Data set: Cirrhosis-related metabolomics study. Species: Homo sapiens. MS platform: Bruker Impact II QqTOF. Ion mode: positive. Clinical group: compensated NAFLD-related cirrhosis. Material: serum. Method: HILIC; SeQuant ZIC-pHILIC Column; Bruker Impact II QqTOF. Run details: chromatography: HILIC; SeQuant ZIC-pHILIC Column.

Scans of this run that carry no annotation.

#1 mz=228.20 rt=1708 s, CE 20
67.06 29
69.07 20
79.06 12
81.07 38
83.09 44
95.09 100
97.11 30
109.11 55
175.15 23
193.17 18

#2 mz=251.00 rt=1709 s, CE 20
223.98 100
242.00 81

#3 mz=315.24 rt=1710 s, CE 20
91.06 100
315.24 76

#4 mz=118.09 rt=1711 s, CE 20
72.08 100
118.09 73

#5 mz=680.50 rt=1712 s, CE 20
607.41 35
663.46 100
664.47 66

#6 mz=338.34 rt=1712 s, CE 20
338.35 100

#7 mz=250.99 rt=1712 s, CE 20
196.97 40
223.98 77
241.99 100
250.99 58

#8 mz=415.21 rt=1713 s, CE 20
119.09 100

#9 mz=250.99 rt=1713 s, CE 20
223.98 100
241.99 84
251.00 57

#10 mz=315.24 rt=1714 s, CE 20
91.06 84
315.24 100

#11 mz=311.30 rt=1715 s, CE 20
91.06 89
311.21 100

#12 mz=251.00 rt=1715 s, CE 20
196.97 54
223.98 100
241.99 93
250.99 56

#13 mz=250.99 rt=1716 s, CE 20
196.97 67
223.98 100
241.99 93

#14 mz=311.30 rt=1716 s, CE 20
91.06 51
311.21 100

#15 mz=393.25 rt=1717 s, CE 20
149.03 100

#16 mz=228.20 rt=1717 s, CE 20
67.06 44
69.07 21
81.07 42
83.09 31
95.09 100
97.11 20
109.11 54

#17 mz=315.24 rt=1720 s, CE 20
91.06 97
315.24 100

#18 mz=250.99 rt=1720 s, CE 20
223.98 100
241.99 77
250.99 79

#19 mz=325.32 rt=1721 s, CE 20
311.30 100

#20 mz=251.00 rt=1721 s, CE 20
223.98 100
241.99 100
250.99 60

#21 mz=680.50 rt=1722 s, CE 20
663.46 100
664.47 60

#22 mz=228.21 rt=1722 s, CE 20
67.06 54
69.07 25
81.07 53
83.09 31
95.09 100
109.11 37

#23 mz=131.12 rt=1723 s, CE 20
73.07 100

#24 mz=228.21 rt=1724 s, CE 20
67.06 41
69.07 26
81.07 46
83.09 31
95.09 100
97.11 30
109.11 69

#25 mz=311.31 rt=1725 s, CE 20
91.06 94
311.21 100

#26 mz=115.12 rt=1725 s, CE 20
72.08 100

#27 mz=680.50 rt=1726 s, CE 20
607.40 20
663.46 100
664.47 45

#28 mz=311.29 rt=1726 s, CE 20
69.07 63
91.06 100
297.29 65
311.21 78

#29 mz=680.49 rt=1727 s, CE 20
607.41 20
663.47 100
664.47 33

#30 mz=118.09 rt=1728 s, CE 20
72.08 100

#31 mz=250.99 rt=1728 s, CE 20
223.98 100
241.99 87
250.99 60

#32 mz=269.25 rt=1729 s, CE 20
223.98 43
241.99 42
250.99 100

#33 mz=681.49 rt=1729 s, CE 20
607.40 22
663.46 100
664.47 46

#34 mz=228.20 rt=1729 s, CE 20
81.07 59
83.09 29
95.09 100
97.11 23
109.11 39

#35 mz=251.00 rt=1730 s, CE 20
196.97 54
223.98 100
241.99 58
250.99 54

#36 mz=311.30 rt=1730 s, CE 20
91.06 100
311.21 76

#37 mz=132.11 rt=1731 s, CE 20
73.07 100
86.10 54

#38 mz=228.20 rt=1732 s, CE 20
67.06 40
69.07 31
81.07 51
83.09 27
95.09 100
109.11 46
175.15 27

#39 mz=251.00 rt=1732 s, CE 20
196.97 40
223.98 100
241.99 66

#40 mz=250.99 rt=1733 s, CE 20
196.97 45
223.98 100
241.99 73
250.99 45

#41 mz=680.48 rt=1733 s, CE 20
607.41 21
663.47 100
664.47 47

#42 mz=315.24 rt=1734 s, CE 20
279.24 100
315.24 70

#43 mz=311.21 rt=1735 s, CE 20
91.06 100
311.21 87

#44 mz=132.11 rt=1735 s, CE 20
73.07 100
86.10 48

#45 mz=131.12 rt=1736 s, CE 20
73.07 100

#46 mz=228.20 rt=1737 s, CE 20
67.06 36
69.07 27
81.07 50
83.09 56
95.09 100
109.11 51

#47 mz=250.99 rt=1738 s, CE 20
196.97 68
223.98 86
242.00 100
250.99 66

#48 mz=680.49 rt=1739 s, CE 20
607.40 16
663.46 100
664.47 48

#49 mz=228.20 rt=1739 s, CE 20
67.06 42
81.07 70
83.09 46
95.09 100
109.11 45

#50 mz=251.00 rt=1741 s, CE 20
196.97 72
223.98 90
241.99 100

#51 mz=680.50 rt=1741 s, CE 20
607.40 26
663.46 100
664.47 58

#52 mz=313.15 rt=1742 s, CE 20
91.06 100
149.03 61
279.24 83
297.29 77
311.21 74

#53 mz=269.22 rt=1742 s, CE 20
223.98 61
241.99 58
250.99 100
251.99 28

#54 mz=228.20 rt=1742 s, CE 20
67.06 28
69.07 29
81.07 59
83.09 27
95.09 100
109.11 60

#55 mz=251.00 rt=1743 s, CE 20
223.98 100
241.99 95
251.00 42

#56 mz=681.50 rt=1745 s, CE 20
607.41 22
663.46 100
664.47 57

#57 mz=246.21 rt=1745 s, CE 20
246.21 100

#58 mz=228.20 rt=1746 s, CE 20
67.06 51
69.07 36
81.07 38
83.09 38
95.09 100
109.11 67

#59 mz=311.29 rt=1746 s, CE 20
91.06 90
311.21 100

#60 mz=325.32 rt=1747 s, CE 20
293.25 86
311.30 100

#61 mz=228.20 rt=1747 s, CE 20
67.06 38
69.07 23
81.07 28
83.09 30
95.09 100
97.11 21
109.11 44
175.15 22

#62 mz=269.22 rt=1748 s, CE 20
223.98 55
241.99 58
250.99 100
251.99 26

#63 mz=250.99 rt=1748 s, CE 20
196.97 83
223.98 100
241.99 91
250.99 93

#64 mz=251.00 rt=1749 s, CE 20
196.97 35
223.98 100
241.99 38
250.99 37

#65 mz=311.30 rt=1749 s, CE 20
91.06 100
279.24 64
311.21 56

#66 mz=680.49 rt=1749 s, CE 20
607.40 22
663.46 100
664.47 49

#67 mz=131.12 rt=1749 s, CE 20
73.07 100
86.10 48

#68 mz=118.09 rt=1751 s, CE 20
72.08 100

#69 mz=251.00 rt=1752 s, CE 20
196.97 51
223.98 100
241.99 99

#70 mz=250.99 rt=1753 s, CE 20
196.97 67
223.98 92
241.99 100
250.99 60

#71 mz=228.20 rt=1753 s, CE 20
67.06 42
69.07 37
81.07 38
83.09 42
95.09 100
109.11 32

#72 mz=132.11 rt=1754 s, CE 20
73.07 100

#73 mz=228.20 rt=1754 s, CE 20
67.06 48
81.07 78
83.09 56
95.09 100
97.11 39
109.11 64

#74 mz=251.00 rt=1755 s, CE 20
196.97 64
223.98 100
241.99 80
250.99 51

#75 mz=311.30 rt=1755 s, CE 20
91.06 100
95.09 42
149.03 41

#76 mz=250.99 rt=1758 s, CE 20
196.97 80
223.98 100
241.99 94
250.99 55

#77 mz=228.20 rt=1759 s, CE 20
67.06 28
81.07 34
95.09 100
109.11 38

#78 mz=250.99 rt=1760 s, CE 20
196.97 72
223.98 96
241.99 100
251.00 51

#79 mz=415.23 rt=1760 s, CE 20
119.09 100

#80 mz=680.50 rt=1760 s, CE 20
607.40 17
663.47 100
664.47 38
665.47 17

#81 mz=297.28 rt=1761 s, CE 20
265.22 100

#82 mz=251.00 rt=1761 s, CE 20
196.97 57
223.98 100
241.99 57
250.99 51

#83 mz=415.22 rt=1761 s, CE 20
119.09 100

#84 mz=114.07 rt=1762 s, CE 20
114.07 100

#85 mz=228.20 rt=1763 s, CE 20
67.06 42
81.07 39
83.09 44
95.09 100
109.11 59

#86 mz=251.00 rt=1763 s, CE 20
196.97 82
223.98 100
242.00 78

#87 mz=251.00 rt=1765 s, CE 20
196.97 75
223.98 100
241.99 84
250.99 67

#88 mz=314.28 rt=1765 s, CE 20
69.07 51
91.06 100
95.09 55
279.24 44
297.29 50

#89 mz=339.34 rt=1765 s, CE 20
325.32 100

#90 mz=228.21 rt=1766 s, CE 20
67.06 44
81.07 41
83.09 61
95.09 100
97.11 31
109.11 54
175.15 52

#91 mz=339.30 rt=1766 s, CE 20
90.06 100

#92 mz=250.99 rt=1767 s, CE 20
223.98 100
241.99 98
250.99 52

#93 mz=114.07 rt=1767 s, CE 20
114.07 100

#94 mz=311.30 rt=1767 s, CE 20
91.06 100
279.24 64
297.29 65
311.21 62

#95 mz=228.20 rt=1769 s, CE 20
67.06 51
81.07 68
95.09 100
109.11 79

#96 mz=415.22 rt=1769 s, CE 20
119.09 100

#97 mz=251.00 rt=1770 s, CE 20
196.97 40
223.98 100
242.00 83
251.00 47

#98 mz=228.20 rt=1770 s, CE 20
81.07 68
83.09 33
95.09 100
109.11 42

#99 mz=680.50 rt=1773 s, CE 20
607.40 20
663.46 100
664.46 53

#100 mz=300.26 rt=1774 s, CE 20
95.09 100
